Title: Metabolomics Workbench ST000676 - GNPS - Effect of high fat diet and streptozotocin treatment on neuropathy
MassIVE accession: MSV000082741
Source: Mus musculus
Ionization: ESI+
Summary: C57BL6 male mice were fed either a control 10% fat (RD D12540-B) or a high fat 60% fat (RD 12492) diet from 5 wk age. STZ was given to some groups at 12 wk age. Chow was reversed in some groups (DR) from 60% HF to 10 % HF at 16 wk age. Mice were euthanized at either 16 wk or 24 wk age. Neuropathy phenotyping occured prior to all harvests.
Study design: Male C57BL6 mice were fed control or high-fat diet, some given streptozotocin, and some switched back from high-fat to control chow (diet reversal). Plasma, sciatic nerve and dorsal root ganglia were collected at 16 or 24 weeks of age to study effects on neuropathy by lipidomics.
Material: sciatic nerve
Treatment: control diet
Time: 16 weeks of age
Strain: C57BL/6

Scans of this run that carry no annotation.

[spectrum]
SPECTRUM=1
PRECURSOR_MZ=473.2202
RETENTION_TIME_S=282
m/z | INTENSITY
147.0194 | 7.14
147.1160 | 4.19
165.0310 | 3.92
210.9917 | 2.75
229.0030 | 2.65
305.0336 | 4.22
305.1321 | 2.46
361.0985 | 9.20
361.1968 | 6.41
387.1415 | 2.81
417.1586 | 100.00
417.2507 | 4.06
473.2218 | 44.87

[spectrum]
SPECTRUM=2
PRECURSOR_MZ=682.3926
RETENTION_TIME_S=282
m/z | INTENSITY
223.0518 | 2.50
272.2088 | 2.75
279.1133 | 3.50
280.1188 | 2.31
335.1774 | 4.53
336.1808 | 4.95
453.1220 | 4.14
454.1255 | 5.56
509.1853 | 13.45
510.1886 | 26.03
565.2464 | 8.00
566.2520 | 27.39
621.3094 | 17.53
622.3119 | 100.00

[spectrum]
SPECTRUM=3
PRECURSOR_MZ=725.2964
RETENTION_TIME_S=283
m/z | INTENSITY
622.3054 | 2.04
624.3182 | 6.62
643.2912 | 100.00
684.2341 | 15.25
725.2911 | 59.42

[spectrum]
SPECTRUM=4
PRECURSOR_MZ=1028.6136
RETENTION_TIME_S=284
m/z | INTENSITY
391.2834 | 2.23
509.1827 | 2.87
565.2424 | 5.64
621.3087 | 100.00
638.3345 | 49.00
1028.6110 | 17.10

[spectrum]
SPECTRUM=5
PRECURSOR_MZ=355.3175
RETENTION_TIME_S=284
m/z | INTENSITY
71.0870 | 7.91
83.0885 | 3.65
95.0839 | 4.30
109.0997 | 5.02
151.1447 | 2.96
249.2574 | 3.79
265.2500 | 6.52
267.2686 | 9.17
267.2825 | 3.93
321.3125 | 12.72
321.3365 | 4.31
337.3148 | 88.38
338.3392 | 100.00
355.3158 | 20.50

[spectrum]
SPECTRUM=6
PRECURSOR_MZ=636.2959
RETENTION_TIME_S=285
m/z | INTENSITY
433.1288 | 9.92
453.1056 | 7.62
453.1320 | 12.70
509.1848 | 45.75
521.4684 | 4.08
565.2264 | 14.17
565.2531 | 17.02
565.2755 | 8.51
619.2811 | 17.81
619.3138 | 2.97
619.4263 | 2.97
619.4644 | 22.90
621.3121 | 100.00
621.3457 | 8.92

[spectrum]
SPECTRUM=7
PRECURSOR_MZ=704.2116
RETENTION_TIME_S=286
m/z | INTENSITY
341.0195 | 9.29
355.0697 | 16.19
356.0705 | 8.02
357.0706 | 19.92
371.1028 | 18.31
372.1023 | 12.60
373.1024 | 20.41
429.0858 | 12.94
431.0896 | 23.62
445.1221 | 11.91
447.1177 | 18.53
643.2930 | 13.76
644.2957 | 90.92
704.2120 | 100.00

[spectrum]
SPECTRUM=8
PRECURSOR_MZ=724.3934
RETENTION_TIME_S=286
m/z | INTENSITY
102.1281 | 23.82
103.0872 | 3.96
103.1320 | 6.61
104.0710 | 3.12
510.1957 | 3.45
511.1888 | 3.90
567.2601 | 4.84
621.3149 | 13.31
622.3165 | 36.62
623.3143 | 100.00
683.2337 | 68.45

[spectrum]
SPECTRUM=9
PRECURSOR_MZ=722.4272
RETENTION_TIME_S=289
m/z | INTENSITY
102.1287 | 26.44
509.1851 | 4.38
565.2467 | 4.02
621.3099 | 61.57
722.4265 | 100.00

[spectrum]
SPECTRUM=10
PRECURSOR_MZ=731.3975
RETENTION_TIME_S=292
m/z | INTENSITY
111.0915 | 40.43
184.0721 | 2.70
731.3930 | 100.00

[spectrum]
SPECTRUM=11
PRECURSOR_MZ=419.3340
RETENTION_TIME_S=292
m/z | INTENSITY
57.0725 | 8.69
71.0873 | 22.44
85.1025 | 16.47
121.0290 | 2.20
127.1480 | 22.36
149.0230 | 100.00
167.0340 | 4.97
275.1644 | 37.35
293.1746 | 15.65

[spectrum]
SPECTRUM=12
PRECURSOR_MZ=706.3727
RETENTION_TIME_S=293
m/z | INTENSITY
86.0719 | 34.91
88.1130 | 38.59
102.1261 | 5.94
184.0717 | 100.00
357.0645 | 7.14
374.1034 | 9.74
428.2584 | 11.29
433.0960 | 9.31
496.3356 | 18.07
591.5081 | 10.21
591.5481 | 9.19
591.5974 | 8.16
646.3013 | 7.47
671.4059 | 11.60

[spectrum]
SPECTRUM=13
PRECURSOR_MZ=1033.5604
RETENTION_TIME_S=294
m/z | INTENSITY
413.2658 | 46.63
643.2907 | 49.05
1033.5692 | 100.00

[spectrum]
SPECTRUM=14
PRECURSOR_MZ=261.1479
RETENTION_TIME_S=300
m/z | INTENSITY
98.9775 | 100.00
99.9747 | 26.12
139.9981 | 22.08
141.0016 | 17.73
141.0447 | 13.30
159.0329 | 14.12
160.0330 | 51.93
201.0155 | 21.16
201.0591 | 26.47
261.1462 | 34.89

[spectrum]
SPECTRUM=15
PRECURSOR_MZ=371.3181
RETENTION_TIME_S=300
m/z | INTENSITY
59.0637 | 47.90
71.0847 | 11.56
101.0610 | 29.86
129.0536 | 55.62
135.1192 | 15.93
147.0641 | 25.93
241.1821 | 14.20
259.1931 | 50.98
266.9778 | 16.80
268.2670 | 18.71
268.9785 | 67.43
312.9043 | 12.12
354.3687 | 17.20
371.3161 | 100.00

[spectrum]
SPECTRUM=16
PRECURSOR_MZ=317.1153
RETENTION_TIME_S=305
m/z | INTENSITY
59.0647 | 2.45
89.1114 | 1.62
128.9538 | 7.16
132.0677 | 1.13
197.0833 | 1.03
233.1471 | 1.50
246.2287 | 1.16
256.9666 | 12.46
257.0273 | 3.54
257.2604 | 1.58
258.2421 | 1.18
282.2489 | 1.24
300.2115 | 1.70
317.1149 | 100.00

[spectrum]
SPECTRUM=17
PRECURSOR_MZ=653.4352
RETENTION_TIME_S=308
m/z | INTENSITY
119.0852 | 16.44
330.9707 | 2.43
330.9813 | 2.51
385.3006 | 3.85
413.2794 | 2.88
481.0819 | 6.18
501.3644 | 3.74
519.3640 | 2.24
519.3828 | 3.04
582.1094 | 5.74
583.1018 | 69.53
636.3055 | 3.05
636.3253 | 8.16
653.4423 | 100.00

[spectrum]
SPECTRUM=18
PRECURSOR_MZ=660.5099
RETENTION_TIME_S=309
m/z | INTENSITY
86.0980 | 2.31
119.0838 | 2.18
184.0732 | 88.96
270.3152 | 9.42
313.2679 | 3.22
382.3146 | 2.85
519.4323 | 6.43
625.4382 | 1.82
625.5017 | 1.82
643.3908 | 2.00
643.4243 | 5.54
643.4573 | 10.46
660.5107 | 100.00

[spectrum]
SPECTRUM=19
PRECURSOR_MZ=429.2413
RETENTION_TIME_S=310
m/z | INTENSITY
59.0657 | 1.37
88.1108 | 0.73
89.1101 | 0.84
128.9510 | 0.50
165.0968 | 1.71
295.2035 | 1.15
361.3533 | 1.69
383.3295 | 5.66
384.3825 | 10.74
429.2404 | 100.00

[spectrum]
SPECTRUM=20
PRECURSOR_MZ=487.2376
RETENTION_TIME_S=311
m/z | INTENSITY
88.1117 | 2.08
97.0745 | 6.54
117.0112 | 2.39
147.0189 | 16.98
147.1156 | 5.81
165.0296 | 11.36
225.0683 | 3.32
228.9957 | 4.46
297.1187 | 5.08
305.0313 | 6.44
361.0951 | 14.00
417.1612 | 100.00
470.3579 | 4.79
487.2355 | 81.69

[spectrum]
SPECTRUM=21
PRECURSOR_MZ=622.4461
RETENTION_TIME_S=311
m/z | INTENSITY
119.0849 | 27.29
279.1139 | 12.98
437.1145 | 9.56
454.1285 | 11.55
471.3446 | 8.93
493.1818 | 12.47
509.1892 | 13.12
510.1674 | 16.37
510.1879 | 52.36
566.2576 | 22.14
605.3084 | 7.07
605.3256 | 8.44
605.4115 | 100.00
622.4382 | 65.16

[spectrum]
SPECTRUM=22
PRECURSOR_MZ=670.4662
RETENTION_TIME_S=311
m/z | INTENSITY
119.0855 | 19.56
239.2383 | 7.97
279.0911 | 4.92
385.2924 | 35.28
501.3372 | 9.88
501.3627 | 4.94
519.3591 | 40.60
519.4096 | 5.03
635.4779 | 3.71
653.3604 | 11.28
653.4098 | 6.58
653.4525 | 83.54
653.4888 | 47.83
670.4733 | 100.00

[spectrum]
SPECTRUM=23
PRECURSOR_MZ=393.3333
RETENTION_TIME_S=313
m/z | INTENSITY
57.0726 | 4.08
71.0859 | 3.94
72.0870 | 3.13
113.1292 | 4.69
121.0312 | 3.04
149.0227 | 100.00
150.0267 | 80.33
151.0286 | 50.62
167.0310 | 11.54
168.0358 | 12.40
169.0386 | 7.58
280.1653 | 9.06
281.1585 | 10.08
393.3380 | 33.94

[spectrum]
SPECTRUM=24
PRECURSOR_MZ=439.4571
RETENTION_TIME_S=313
m/z | INTENSITY
59.0625 | 33.28
88.1117 | 100.00
137.0548 | 6.60
261.0703 | 13.67
333.2831 | 20.60
352.3501 | 23.82
352.3667 | 10.59
379.2995 | 32.95
394.2885 | 8.40
421.2679 | 11.58
421.3925 | 40.54

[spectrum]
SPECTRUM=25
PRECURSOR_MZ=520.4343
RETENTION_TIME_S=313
m/z | INTENSITY
88.1118 | 61.99
129.1019 | 5.35
130.1030 | 5.37
133.0873 | 11.38
351.2893 | 51.70
354.9116 | 5.07
369.3033 | 14.22
485.3336 | 5.93
503.2791 | 5.03
503.2984 | 5.03
503.3106 | 5.54
503.3297 | 10.06
503.3801 | 23.90
520.4305 | 100.00

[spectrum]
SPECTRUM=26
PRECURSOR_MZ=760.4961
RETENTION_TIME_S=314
m/z | INTENSITY
184.0732 | 26.90
575.5036 | 100.00
619.4647 | 2.38
760.4964 | 23.52

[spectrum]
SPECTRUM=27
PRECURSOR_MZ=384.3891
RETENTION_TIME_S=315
m/z | INTENSITY
62.0640 | 1.57
88.1138 | 2.00
112.1078 | 1.35
296.2944 | 3.43
301.1383 | 2.47
302.1466 | 20.58
310.3113 | 5.51
349.1961 | 2.13
366.3140 | 4.63
366.3334 | 6.45
367.2591 | 2.18
367.2899 | 7.90
367.3658 | 21.02
384.3889 | 100.00

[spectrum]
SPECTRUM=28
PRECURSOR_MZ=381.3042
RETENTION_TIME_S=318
m/z | INTENSITY
60.0854 | 2.49
85.1092 | 1.48
102.1276 | 43.04
103.0880 | 5.09
103.1305 | 16.98
113.0988 | 1.14
154.9375 | 2.67
172.9380 | 2.11
195.1239 | 2.99
206.0917 | 1.54
251.1870 | 3.40
321.0042 | 3.84
363.3241 | 3.06
381.3065 | 100.00

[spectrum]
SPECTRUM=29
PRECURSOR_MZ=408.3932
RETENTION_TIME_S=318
m/z | INTENSITY
71.0877 | 3.18
113.1317 | 3.97
149.0233 | 100.00
167.0335 | 13.56
279.1593 | 12.51
391.2845 | 68.70
408.3947 | 12.07

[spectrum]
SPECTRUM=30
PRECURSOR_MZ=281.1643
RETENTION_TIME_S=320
m/z | INTENSITY
121.0281 | 2.77
122.0320 | 4.12
149.0236 | 53.17
150.0258 | 80.08
151.0278 | 100.00
205.0818 | 3.43
206.0902 | 8.63
207.0906 | 18.84
281.1625 | 27.51

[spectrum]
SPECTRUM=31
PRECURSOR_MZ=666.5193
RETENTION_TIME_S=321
m/z | INTENSITY
415.1802 | 2.34
565.2386 | 2.33
608.4576 | 40.99
621.3428 | 100.00
666.5167 | 11.61

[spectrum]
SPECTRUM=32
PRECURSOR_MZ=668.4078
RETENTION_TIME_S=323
m/z | INTENSITY
159.0814 | 9.25
215.1389 | 5.80
231.0774 | 5.80
253.1195 | 8.35
271.2015 | 2.89
309.1833 | 4.95
539.2583 | 14.22
595.3185 | 81.69
610.4620 | 5.06
622.3562 | 11.67
623.3456 | 41.31
651.3770 | 100.00
668.4118 | 18.36

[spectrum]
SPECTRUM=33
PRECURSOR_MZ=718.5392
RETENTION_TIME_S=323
m/z | INTENSITY
88.1136 | 2.39
184.0712 | 8.04
282.2792 | 32.03
308.2966 | 6.68
339.2972 | 4.80
575.4984 | 9.06
577.5275 | 3.09
603.5379 | 32.98
659.3809 | 5.08
659.4100 | 2.12
700.5151 | 2.91
700.5486 | 2.43
701.5190 | 8.51
718.5452 | 100.00

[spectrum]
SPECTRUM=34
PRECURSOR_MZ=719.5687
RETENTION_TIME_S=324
m/z | INTENSITY
88.1110 | 0.55
184.0720 | 18.59
282.2768 | 3.54
283.2817 | 2.82
339.2832 | 1.10
441.3061 | 1.85
522.4933 | 0.76
578.5242 | 1.47
604.5344 | 6.06
660.3690 | 0.51
701.5377 | 0.68
702.5045 | 1.16
717.2940 | 0.53
719.5646 | 100.00

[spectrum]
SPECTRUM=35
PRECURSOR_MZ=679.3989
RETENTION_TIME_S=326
m/z | INTENSITY
59.0627 | 8.32
184.0730 | 100.00
185.0753 | 17.51
621.3358 | 3.08
677.3491 | 2.04

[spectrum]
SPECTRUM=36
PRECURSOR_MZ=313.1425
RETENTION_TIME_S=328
m/z | INTENSITY
59.0611 | 3.10
65.0429 | 3.95
79.0547 | 2.02
91.0557 | 62.84
149.0240 | 100.00
181.0855 | 2.03
205.0864 | 34.23
212.0889 | 2.20
230.1374 | 3.06
239.0675 | 3.12
269.0270 | 4.96
296.1977 | 3.47
313.1464 | 46.68

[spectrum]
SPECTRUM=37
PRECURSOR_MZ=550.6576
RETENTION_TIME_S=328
m/z | INTENSITY
59.0602 | 28.65
88.1134 | 16.15
133.0850 | 36.40
239.1414 | 70.97
239.1569 | 8.87
272.2663 | 28.39
351.2683 | 62.21
365.2921 | 76.77
409.4310 | 46.44
492.2180 | 12.72
533.4589 | 53.02
550.6529 | 100.00

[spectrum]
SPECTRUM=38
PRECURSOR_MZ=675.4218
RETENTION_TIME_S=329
m/z | INTENSITY
184.0731 | 10.46
264.2687 | 0.87
266.2806 | 0.58
285.1436 | 0.60
397.2849 | 0.89
493.4617 | 0.60
494.4845 | 0.60
495.4685 | 1.59
577.4879 | 0.65
577.5292 | 1.83
657.5389 | 5.00
658.4834 | 0.69
675.4221 | 100.00

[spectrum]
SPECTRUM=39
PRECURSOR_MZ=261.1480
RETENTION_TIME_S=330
m/z | INTENSITY
59.0666 | 10.81
98.9734 | 100.00
123.0741 | 5.20
140.0105 | 5.55
141.0037 | 61.29
158.9945 | 51.54
160.0011 | 23.74
160.0376 | 8.90
200.0514 | 26.54
261.1511 | 90.96

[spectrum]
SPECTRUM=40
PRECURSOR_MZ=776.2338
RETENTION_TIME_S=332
m/z | INTENSITY
207.0342 | 1.69
223.0645 | 4.34
266.9948 | 3.00
281.0530 | 9.17
297.0808 | 4.34
341.0161 | 9.41
355.0719 | 23.75
371.1006 | 31.74
429.0892 | 14.22
445.1180 | 16.96
503.1053 | 10.97
519.1389 | 4.29
741.1909 | 12.30
776.2302 | 100.00

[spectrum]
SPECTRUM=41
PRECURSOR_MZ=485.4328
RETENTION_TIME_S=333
m/z | INTENSITY
59.0626 | 28.76
88.1163 | 0.77
256.2585 | 4.57
383.1266 | 3.19
468.4510 | 3.53
485.4297 | 100.00

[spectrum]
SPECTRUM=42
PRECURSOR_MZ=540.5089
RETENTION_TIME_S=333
m/z | INTENSITY
59.0621 | 14.83
261.1068 | 2.46
445.4560 | 1.38
464.4574 | 1.87
491.4436 | 3.37
505.4601 | 1.63
523.3653 | 0.99
523.4234 | 12.43
540.5070 | 100.00

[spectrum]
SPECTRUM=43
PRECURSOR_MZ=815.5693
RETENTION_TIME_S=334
m/z | INTENSITY
184.0719 | 8.14
219.1746 | 12.66
233.1876 | 4.27
626.5079 | 1.58
626.5458 | 2.17
632.5544 | 1.25
635.5751 | 1.72
728.5170 | 1.23
735.6207 | 2.07
757.5289 | 3.92
797.6625 | 1.63
798.5533 | 3.53
812.9224 | 1.24
815.5679 | 100.00

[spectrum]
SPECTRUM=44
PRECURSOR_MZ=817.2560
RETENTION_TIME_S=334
m/z | INTENSITY
59.0617 | 5.21
179.1055 | 4.37
184.0736 | 6.91
219.1751 | 17.92
470.2258 | 6.25
637.5978 | 3.64
654.6110 | 4.43
655.5975 | 8.12
655.6266 | 6.15
744.4531 | 7.34
800.5012 | 13.32
800.5309 | 14.42
800.5706 | 12.24
817.2656 | 100.00

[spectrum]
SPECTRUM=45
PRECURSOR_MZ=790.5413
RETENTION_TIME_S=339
m/z | INTENSITY
184.0722 | 5.40
354.2019 | 2.13
572.3629 | 1.12
601.5194 | 4.51
603.5435 | 1.17
604.5042 | 1.17
604.5305 | 2.14
605.5485 | 31.08
649.4944 | 1.81
710.5875 | 7.14
731.5577 | 1.07
732.5498 | 6.01
773.5164 | 2.64
790.5399 | 100.00

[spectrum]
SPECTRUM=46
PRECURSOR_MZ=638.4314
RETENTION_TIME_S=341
m/z | INTENSITY
88.1121 | 7.07
223.0501 | 2.18
335.1860 | 2.93
453.1234 | 5.31
509.1857 | 17.50
565.2478 | 14.16
621.3079 | 100.00
638.4281 | 41.80

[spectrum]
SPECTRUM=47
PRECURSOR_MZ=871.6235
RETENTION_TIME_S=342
m/z | INTENSITY
88.0777 | 5.30
88.1130 | 14.35
611.5389 | 100.00
686.6066 | 3.43
686.6551 | 2.29
754.5127 | 4.39
807.5179 | 2.48
813.6573 | 3.32

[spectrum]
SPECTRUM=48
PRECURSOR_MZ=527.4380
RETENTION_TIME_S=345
m/z | INTENSITY
59.0615 | 17.38
88.1176 | 1.12
301.1549 | 1.03
492.4226 | 9.91
527.4354 | 100.00

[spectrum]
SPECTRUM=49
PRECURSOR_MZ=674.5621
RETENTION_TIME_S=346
m/z | INTENSITY
228.2371 | 5.53
284.2834 | 2.90
476.4834 | 4.48
494.4890 | 61.77
512.5004 | 100.00
657.4717 | 4.41
674.5561 | 94.38

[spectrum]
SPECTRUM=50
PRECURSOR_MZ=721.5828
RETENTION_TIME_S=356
m/z | INTENSITY
125.0001 | 0.58
184.0714 | 22.58
185.0774 | 1.33
186.0769 | 1.52
219.1758 | 0.57
312.2619 | 0.59
336.2256 | 1.29
385.2726 | 0.88
386.2811 | 0.92
523.4674 | 0.55
524.4661 | 1.11
606.5634 | 0.59
719.2890 | 1.04
721.5778 | 100.00

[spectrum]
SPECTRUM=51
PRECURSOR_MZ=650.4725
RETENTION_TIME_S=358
m/z | INTENSITY
119.0865 | 26.32
184.0730 | 12.90
499.3720 | 7.49
513.3549 | 11.39
616.3903 | 3.12
633.4062 | 6.32
633.4504 | 100.00
633.4852 | 33.89

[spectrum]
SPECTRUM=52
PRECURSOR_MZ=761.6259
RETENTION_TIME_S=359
m/z | INTENSITY
184.0733 | 35.52
185.0755 | 2.34
576.5048 | 7.03
620.5286 | 7.77
703.5743 | 100.00

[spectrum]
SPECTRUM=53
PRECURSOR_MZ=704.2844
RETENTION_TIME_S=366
m/z | INTENSITY
125.0002 | 2.33
184.0731 | 100.00
185.0765 | 11.53
686.5770 | 4.13

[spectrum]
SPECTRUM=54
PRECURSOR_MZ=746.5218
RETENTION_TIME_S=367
m/z | INTENSITY
184.0737 | 5.24
185.0771 | 0.78
310.2738 | 2.83
311.2592 | 0.79
339.2893 | 18.47
362.2444 | 5.34
385.2733 | 12.34
408.2493 | 1.01
549.4863 | 0.88
561.5219 | 1.28
605.4937 | 4.71
687.4238 | 2.90
728.5013 | 0.85
746.5274 | 100.00

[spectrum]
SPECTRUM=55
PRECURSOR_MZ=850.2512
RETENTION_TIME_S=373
m/z | INTENSITY
184.0731 | 3.20
281.0513 | 5.88
341.0159 | 5.42
355.0694 | 26.46
371.1032 | 19.80
429.0897 | 9.72
445.1241 | 12.57
503.1059 | 3.97
651.5445 | 4.48
665.5520 | 17.07
732.5532 | 29.69
763.4531 | 3.36
815.2158 | 9.92
850.2499 | 100.00

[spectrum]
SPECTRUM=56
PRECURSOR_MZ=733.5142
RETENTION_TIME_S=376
m/z | INTENSITY
86.0980 | 2.93
125.0002 | 6.97
184.0730 | 100.00
185.0756 | 45.74
497.3429 | 2.28
550.4922 | 2.09
731.2175 | 14.00

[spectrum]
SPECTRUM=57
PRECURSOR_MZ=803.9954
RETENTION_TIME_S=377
m/z | INTENSITY
184.0730 | 77.33
604.5193 | 10.29
604.5367 | 15.44
617.5526 | 13.63
618.5470 | 100.00
619.5239 | 10.95
621.4778 | 22.48
623.6255 | 14.77
641.6327 | 12.98
688.6381 | 28.78
745.4708 | 10.44
782.5696 | 14.53
783.5522 | 9.49
784.5660 | 14.96

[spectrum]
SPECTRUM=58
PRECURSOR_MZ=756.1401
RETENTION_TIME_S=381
m/z | INTENSITY
124.9985 | 4.45
184.0742 | 100.00
185.0728 | 8.12
571.4845 | 9.51
572.4642 | 22.62
696.4633 | 10.13
696.4808 | 5.25
696.5081 | 7.88
707.5399 | 5.29

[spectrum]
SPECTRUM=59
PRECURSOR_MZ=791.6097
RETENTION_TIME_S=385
m/z | INTENSITY
352.2838 | 2.34
353.2881 | 2.26
604.6183 | 2.44
605.5488 | 34.06
606.5513 | 100.00
649.5168 | 2.67
650.5204 | 28.93

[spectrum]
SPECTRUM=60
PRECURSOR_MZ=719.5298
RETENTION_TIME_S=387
m/z | INTENSITY
184.0731 | 100.00
185.0772 | 26.13
186.0776 | 10.64
540.5367 | 5.38
575.5009 | 3.92
576.5078 | 25.43
577.5095 | 20.44
578.5127 | 94.91
604.5374 | 7.69
701.5820 | 3.37
702.5784 | 4.12
